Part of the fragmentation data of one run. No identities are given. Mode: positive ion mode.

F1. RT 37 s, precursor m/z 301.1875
301.1910:1 254.9261:2 254.9002:27 232.9111:4 204.9233:11 186.9126:100 180.9048:5 169.0949:7 164.9308:47 164.9202:16 155.0791:9 138.0525:2

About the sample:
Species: Bifidobacterium longum
MS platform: Q Exactive
Study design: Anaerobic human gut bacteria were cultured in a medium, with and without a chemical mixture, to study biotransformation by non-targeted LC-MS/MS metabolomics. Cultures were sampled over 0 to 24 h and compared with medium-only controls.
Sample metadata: time: 24 h; method: C18 reverse phase, positive ESI, Q Exactive; strain: ATCC 15697; extract: methanol-water 1:1; treatment: chemical mixture added
Title: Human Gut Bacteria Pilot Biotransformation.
